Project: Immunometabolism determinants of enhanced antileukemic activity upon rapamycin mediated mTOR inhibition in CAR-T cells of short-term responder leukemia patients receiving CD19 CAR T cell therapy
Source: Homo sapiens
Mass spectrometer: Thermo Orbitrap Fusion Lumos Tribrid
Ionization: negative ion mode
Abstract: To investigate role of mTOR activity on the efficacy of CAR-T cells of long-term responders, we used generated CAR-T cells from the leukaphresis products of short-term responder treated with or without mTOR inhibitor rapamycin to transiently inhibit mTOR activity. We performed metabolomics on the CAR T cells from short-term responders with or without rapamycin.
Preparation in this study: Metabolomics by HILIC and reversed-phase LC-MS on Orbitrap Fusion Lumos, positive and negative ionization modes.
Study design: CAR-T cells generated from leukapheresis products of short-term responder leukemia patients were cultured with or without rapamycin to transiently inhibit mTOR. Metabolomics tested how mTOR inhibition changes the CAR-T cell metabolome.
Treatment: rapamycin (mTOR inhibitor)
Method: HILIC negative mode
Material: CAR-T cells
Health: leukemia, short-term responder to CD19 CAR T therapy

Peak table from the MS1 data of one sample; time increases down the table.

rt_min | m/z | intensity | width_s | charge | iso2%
12.34 | 201.0255 | 1.3e5 | 57 | - | -
12.34 | 299.0062 | 1.2e5 | 30 | - | -
12.34 | 221.0714 | 1.1e5 | 5 | - | -
12.34 | 295.0048 | 1.1e5 | 27 | - | -
12.34 | 268.9421 | 9.0e4 | 20 | - | -
12.34 | 213.0017 | 8.7e4 | 21 | - | -
12.34 | 267.0722 | 8.6e4 | 6 | - | -
12.34 | 253.0500 | 7.5e4 | 5 | - | -
12.34 | 134.0473 | 6.2e4 | 14 | - | -
12.34 | 260.9753 | 5.9e4 | 29 | - | -
12.34 | 231.9785 | 5.3e4 | 15 | - | -
12.34 | 246.9583 | 4.9e4 | 24 | - | -
12.34 | 156.9439 | 4.6e4 | 30 | - | -
12.34 | 231.0875 | 4.5e4 | 38 | - | -
12.34 | 381.0094 | 4.0e4 | 29 | - | -
12.35 | 206.0730 | 1.3e5 | 3 | - | -
12.35 | 141.0236 | 5.1e4 | 6 | - | -
12.35 | 297.1531 | 4.9e4 | 32 | - | -
12.35 | 308.9559 | 4.0e4 | 21 | - | -
12.36 | 250.0310 | 4.5e5 | 2 | - | -
12.36 | 87.0088 | 2.7e5 | 12 | - | -
12.36 | 127.0765 | 6.9e4 | 12 | - | -
12.36 | 369.0219 | 5.2e4 | 2 | - | -
12.37 | 287.9866 | 3.9e5 | 2 | - | -
12.37 | 171.0663 | 2.7e5 | 14 | 1 | -
12.37 | 228.0490 | 2.6e5 | 2 | - | -
12.37 | 315.0054 | 1.8e5 | 2 | - | -
12.37 | 261.9868 | 5.5e4 | 3 | - | -
12.37 | 259.9863 | 4.5e4 | 3 | - | -
12.37 | 145.0144 | 4.2e4 | 7 | - | -
12.38 | 94.9807 | 3.4e5 | 8 | - | -
12.38 | 385.9638 | 2.7e5 | 2 | - | -
12.38 | 133.0143 | 2.5e5 | 6 | - | -
12.38 | 114.0276 | 2.4e5 | 2 | 1 | -
12.38 | 103.0038 | 1.4e5 | 16 | - | -
12.38 | 88.9880 | 1.3e5 | 2 | - | -
12.38 | 147.0430 | 7.8e4 | 3 | - | -
12.38 | 281.9697 | 5.2e4 | 3 | - | -
12.38 | 288.1202 | 5.1e4 | 4 | - | -
12.38 | 297.9422 | 4.2e4 | 2 | - | -
12.39 | 347.0401 | 4.0e5 | 5 | 1 | -
12.39 | 87.0088 | 3.4e5 | 14 | 1 | -
12.39 | 194.0386 | 2.7e5 | 6 | - | -
12.39 | 173.0093 | 2.6e5 | 6 | 1 | -
12.39 | 434.8645 | 2.5e5 | 5 | - | -
12.39 | 129.0194 | 1.9e5 | 6 | - | -
12.39 | 85.0296 | 1.6e5 | 6 | - | -
12.39 | 363.9820 | 1.5e5 | 2 | - | -
12.39 | 318.8770 | 1.2e5 | 3 | - | -
12.39 | 421.0058 | 9.0e4 | 3 | - | -
12.39 | 444.0333 | 9.0e4 | 4 | - | -
12.39 | 456.8466 | 8.9e4 | 2 | - | -
12.39 | 356.8618 | 6.8e4 | 2 | - | -
12.39 | 299.9427 | 6.6e4 | 2 | - | -
12.39 | 328.0587 | 6.5e4 | 3 | - | -
12.39 | 554.8238 | 6.3e4 | 2 | - | -
12.39 | 276.8953 | 4.7e4 | 3 | - | -
12.39 | 252.9243 | 4.7e4 | 3 | - | -
12.39 | 426.0360 | 4.3e4 | 2 | - | -
12.40 | 113.0214 | 1.9e5 | 18 | - | -
12.40 | 532.8416 | 1.4e5 | 3 | - | -
12.40 | 112.0122 | 1.1e5 | 57 | 1 | -
12.40 | 268.9834 | 1.1e5 | 3 | - | -
12.40 | 79.9574 | 6.8e4 | 6 | - | -
12.40 | 445.0170 | 6.7e4 | 4 | - | -
12.40 | 234.9138 | 5.7e4 | 3 | - | -
12.40 | 259.0225 | 4.0e4 | 4 | - | -
12.41 | 75.0088 | 2.8e5 | 13 | - | -
12.41 | 88.9881 | 2.3e5 | 2 | - | -
12.41 | 85.0044 | 1.6e5 | 9 | - | -
12.41 | 404.0538 | 1.3e5 | 4 | - | -
12.41 | 176.9431 | 7.5e4 | 29 | - | -
12.41 | 534.8054 | 6.6e4 | 4 | - | -
12.41 | 272.0889 | 5.3e4 | 4 | - | -
12.41 | 630.8194 | 5.1e4 | 3 | - | -
12.42 | 210.9625 | 2.4e5 | 4 | - | -
12.42 | 229.0120 | 2.0e5 | 8 | - | -
12.42 | 510.8596 | 1.6e5 | 19 | - | -
12.42 | 159.9653 | 9.3e4 | 4 | - | -
12.42 | 326.9890 | 7.4e4 | 6 | - | -
12.42 | 608.8374 | 6.4e4 | 17 | - | -
12.43 | 97.9738 | 8.8e4 | 11 | - | -
12.43 | 186.9651 | 8.2e4 | 17 | - | -
12.44 | 278.9497 | 4.1e5 | 17 | - | -
12.44 | 158.9255 | 3.6e5 | 15 | - | -
12.44 | 196.9507 | 3.3e5 | 15 | - | -
12.44 | 178.9403 | 1.8e5 | 12 | - | -
12.44 | 376.9268 | 4.4e4 | 15 | - | -
12.46 | 98.9738 | 4.5e5 | 12 | - | -
12.46 | 80.9633 | 1.4e5 | 12 | - | -
12.46 | 292.9040 | 4.6e4 | 11 | - | -
12.48 | 176.9452 | 8.3e4 | 13 | - | -
12.48 | 241.0119 | 6.4e4 | 4 | - | -
12.49 | 96.9731 | 4.3e5 | 9 | - | -
12.49 | 488.8777 | 1.7e5 | 11 | - | -
12.49 | 610.8008 | 1.6e5 | 11 | - | -
12.49 | 194.9571 | 1.5e5 | 10 | - | -
12.49 | 316.8692 | 1.2e5 | 11 | - | -
12.49 | 586.8553 | 7.1e4 | 9 | - | -
12.49 | 195.9508 | 6.1e4 | 14 | - | -
12.52 | 132.0303 | 2.1e5 | 2 | - | -
12.52 | 197.8950 | 7.0e4 | 18 | - | -
12.52 | 298.8585 | 5.4e4 | 11 | - | -
12.52 | 194.9631 | 4.1e4 | 19 | - | -
12.53 | 88.9881 | 1.8e5 | 17 | - | -
12.54 | 115.0037 | 1.9e5 | 50 | - | -
12.54 | 115.0401 | 1.8e5 | 4 | - | -
12.54 | 78.9642 | 4.0e4 | 11 | - | -
12.55 | 114.0277 | 2.1e5 | 4 | - | -
12.57 | 73.0296 | 5.0e5 | 3 | - | -
12.57 | 291.0837 | 5.0e4 | 5 | - | -
12.58 | 312.9425 | 2.2e5 | 13 | - | -
12.58 | 436.8283 | 1.0e5 | 19 | - | -
12.58 | 88.0405 | 5.6e4 | 13 | - | -
12.58 | 316.9675 | 5.3e4 | 15 | - | -
12.58 | 279.0147 | 4.8e4 | 5 | - | -
12.58 | 116.9830 | 4.6e4 | 29 | - | -
12.60 | 168.9908 | 2.2e5 | 6 | - | -
12.60 | 266.9677 | 6.7e4 | 5 | - | -
12.61 | 296.8950 | 7.3e4 | 24 | - | -
12.61 | 191.0066 | 6.3e4 | 18 | - | -
12.61 | 420.0221 | 4.3e4 | 6 | - | -
12.62 | 322.0448 | 1.6e5 | 7 | 1 | -
12.62 | 85.0044 | 1.6e5 | 3 | - | -
12.62 | 212.9711 | 1.3e5 | 5 | - | -
12.62 | 348.8435 | 5.6e4 | 16 | - | -
12.65 | 526.8252 | 6.1e4 | 17 | - | -
12.66 | 117.0194 | 2.4e5 | 5 | - | -
12.66 | 115.0401 | 2.0e5 | 5 | - | -
12.66 | 289.0679 | 1.7e5 | 4 | - | -
12.66 | 103.0037 | 1.2e5 | 30 | - | -
12.66 | 271.0573 | 9.7e4 | 4 | - | -
12.66 | 446.8205 | 8.0e4 | 22 | - | -
12.66 | 444.8200 | 7.5e4 | 16 | - | -
12.66 | 195.0363 | 6.7e4 | 21 | - | -
12.66 | 346.8431 | 6.0e4 | 19 | - | -
12.66 | 460.0282 | 5.5e4 | 5 | - | -
12.66 | 158.0096 | 4.2e4 | 4 | - | -
12.67 | 236.9028 | 4.1e5 | 19 | - | -
12.67 | 434.8646 | 2.4e5 | 14 | - | -
12.67 | 114.0277 | 2.3e5 | 6 | - | -
12.67 | 314.8804 | 1.5e5 | 13 | 1 | -
12.67 | 191.0330 | 1.0e5 | 51 | - | -
12.67 | 428.8479 | 9.0e4 | 17 | - | -
12.67 | 166.9752 | 6.9e4 | 6 | - | -
12.67 | 276.8953 | 6.8e4 | 17 | - | -
12.67 | 630.8192 | 5.8e4 | 13 | - | -
12.67 | 296.8696 | 5.2e4 | 11 | - | -
12.67 | 232.9025 | 4.8e4 | 22 | - | -
12.67 | 243.8636 | 4.5e4 | 16 | - | -
12.68 | 87.0088 | 2.9e5 | 6 | 1 | -
12.68 | 191.0300 | 2.3e5 | 55 | - | -
12.68 | 116.9286 | 1.8e5 | 8 | - | -
12.68 | 113.0214 | 1.7e5 | 2 | - | -
12.68 | 532.8418 | 1.5e5 | 11 | - | -
12.68 | 330.8705 | 1.3e5 | 20 | - | -
12.68 | 318.8770 | 8.6e4 | 19 | - | -
12.68 | 394.8466 | 7.8e4 | 11 | - | -
12.68 | 195.0552 | 7.1e4 | 55 | - | -
12.68 | 255.9129 | 6.4e4 | 19 | - | -
12.68 | 450.8300 | 6.3e4 | 15 | - | -
12.68 | 312.8600 | 5.1e4 | 26 | - | -
12.68 | 554.8236 | 5.0e4 | 10 | - | -
12.68 | 540.0546 | 4.8e4 | 3 | - | -
12.68 | 330.9531 | 4.6e4 | 9 | - | -
12.69 | 85.0044 | 1.6e5 | 5 | - | -
12.69 | 456.8468 | 8.3e4 | 13 | - | -
12.69 | 194.9577 | 6.8e4 | 7 | - | -
12.69 | 212.9105 | 6.6e4 | 72 | - | -
12.69 | 356.8619 | 5.1e4 | 16 | - | -
12.69 | 191.0004 | 4.8e4 | 8 | - | -
12.69 | 158.9392 | 4.0e4 | 21 | - | -
12.70 | 336.8876 | 4.9e5 | 17 | - | -
12.70 | 256.9100 | 5.3e4 | 13 | - | -
12.70 | 548.8083 | 4.2e4 | 10 | - | -
12.71 | 133.0143 | 2.1e5 | 13 | - | -
12.71 | 274.1047 | 9.1e4 | 4 | - | -
12.72 | 87.0088 | 3.0e5 | 72 | 1 | -
12.72 | 191.0359 | 7.1e4 | 44 | - | -
12.73 | 154.9752 | 4.4e5 | 6 | - | -
12.73 | 252.9522 | 6.4e4 | 5 | - | -
12.73 | 325.0350 | 4.4e4 | 4 | - | -
12.74 | 114.0276 | 2.3e5 | 4 | - | -
12.77 | 133.0143 | 2.8e5 | 3 | - | -
12.77 | 131.0826 | 1.8e5 | 3 | - | -
12.77 | 96.9754 | 1.2e5 | 13 | - | -
12.77 | 191.0066 | 5.7e4 | 2 | - | -
12.77 | 302.5338 | 4.8e4 | 5 | - | -
12.77 | 191.0280 | 1.8e5 | 30 | - | -
12.77 | 198.9833 | 1.8e5 | 15 | - | -
12.77 | 113.0214 | 1.6e5 | 6 | - | -
12.77 | 119.0170 | 1.6e5 | 8 | - | -
12.77 | 369.0586 | 5.4e4 | 6 | - | -
12.77 | 175.9466 | 4.9e4 | 18 | - | -
12.78 | 115.0401 | 1.9e5 | 3 | - | -
12.78 | 265.9290 | 7.6e4 | 14 | - | -
12.79 | 271.0815 | 1.6e5 | 8 | 1 | -
12.79 | 467.0355 | 9.5e4 | 7 | - | -
12.80 | 132.0303 | 2.5e5 | 4 | - | -
12.80 | 445.0536 | 2.0e5 | 4 | 1 | -
